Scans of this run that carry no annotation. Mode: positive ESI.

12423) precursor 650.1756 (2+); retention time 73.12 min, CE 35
398.0082 <14>
524.2094 <100>

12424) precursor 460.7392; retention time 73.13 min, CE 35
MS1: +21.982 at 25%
254.1119 <23>
306.3156 <14>
313.2289 <15>
318.3237 <25>
323.3178 <33>
325.3300 <12>
386.4646 <21>
387.3454 <17>
389.4581 <13>
400.2931 <35>
411.3373 <12>
415.0949 <48>
417.3358 <32>
424.3839 <20>
429.4067 <13>
433.3406 <12>
442.3472 <100>
443.3487 <69>
444.3633 <22>
445.2148 <17>
451.4146 <18>
452.1611 <12>

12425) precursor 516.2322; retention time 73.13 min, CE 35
390.3994 <100>
398.8962 <19>
399.8165 <5>

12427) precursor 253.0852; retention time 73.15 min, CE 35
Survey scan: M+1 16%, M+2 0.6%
128.8978 <10>
150.9554 <100>
152.0670 <5>
185.0971 <6>
197.1874 <5>
225.1580 <6>
237.9931 <17>

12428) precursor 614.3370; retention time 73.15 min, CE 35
253.0209 <16>
362.1157 <34>
369.4526 <21>
424.1854 <20>
464.2362 <13>
484.4009 <13>
487.5641 <55>
488.2947 <100>
516.4350 <12>
525.2691 <15>
532.6591 <17>
540.2318 <17>
541.1227 <19>
568.0245 <53>
569.6032 <26>
578.5333 <14>
585.6796 <17>
588.1928 <13>
595.4813 <60>
596.4905 <89>
602.8434 <13>
605.5519 <35>

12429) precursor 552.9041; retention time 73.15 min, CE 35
374.3887 <7>
403.2534 <10>
404.2437 <22>
405.3051 <100>
406.2809 <12>
421.3176 <5>
423.3230 <13>
426.1840 <5>
477.1575 <15>
493.2888 <7>
520.5182 <6>
534.2379 <25>
535.3196 <11>

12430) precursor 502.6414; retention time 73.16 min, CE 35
177.0928 <11>
234.1229 <14>
237.1666 <12>
238.1274 <27>
253.2169 <18>
269.3006 <11>
308.2225 <31>
309.2229 <60>
317.3384 <11>
324.3087 <33>
325.3665 <25>
326.2262 <82>
356.3860 <47>
373.2722 <15>
374.3404 <25>
406.9618 <17>
433.3464 <21>
470.2432 <27>
471.4609 <12>
484.4042 <100>
485.3349 <67>
493.1606 <18>

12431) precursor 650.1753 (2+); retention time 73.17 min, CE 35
271.1092 <5>
524.3578 <100>

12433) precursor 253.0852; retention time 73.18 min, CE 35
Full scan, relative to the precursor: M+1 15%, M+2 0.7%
129.0305 <9>
150.9373 <100>
185.1680 <4>
197.1104 <7>
211.2020 <4>
225.1420 <7>
238.0863 <9>

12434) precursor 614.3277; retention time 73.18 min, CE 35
253.1781 <29>
349.3663 <34>
362.0542 <28>
364.2485 <18>
381.2474 <65>
382.4429 <31>
411.2285 <23>
425.3584 <28>
428.0912 <20>
430.3196 <25>
439.5068 <24>
460.6671 <32>
488.5824 <18>
496.8416 <28>
536.0939 <31>
549.7086 <22>
553.1165 <30>
568.3947 <27>
586.3398 <21>
595.4885 <100>
596.3719 <94>
605.0580 <22>

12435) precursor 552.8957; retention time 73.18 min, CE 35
374.3940 <6>
403.2918 <10>
404.2802 <25>
405.2982 <100>
406.3069 <9>
422.3628 <6>
423.1390 <18>
426.4243 <6>
476.8359 <9>
477.4998 <10>
488.0540 <4>
493.2287 <5>
520.0410 <4>
524.4612 <6>
534.3065 <23>
535.3649 <12>

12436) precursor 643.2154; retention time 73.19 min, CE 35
241.0881 <5>
323.2830 <4>
344.1886 <7>
349.1962 <13>
367.1857 <23>
390.3647 <4>
391.2387 <19>
477.2529 <5>
487.2048 <100>
505.1420 <28>
516.5317 <8>
523.1302 <6>
583.2123 <4>
607.1973 <18>
624.7071 <25>
625.3693 <50>

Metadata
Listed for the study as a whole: Petroselinum crispum, blank sample
Acquired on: LTQ-FT (Thermo Fisher Scientific)
Sample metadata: treatment: cultivation shelf grown; organism: Petroselinum crispum; cultivar: Paramount; tissue: root
Dataset: LC-MS analysis of parsley
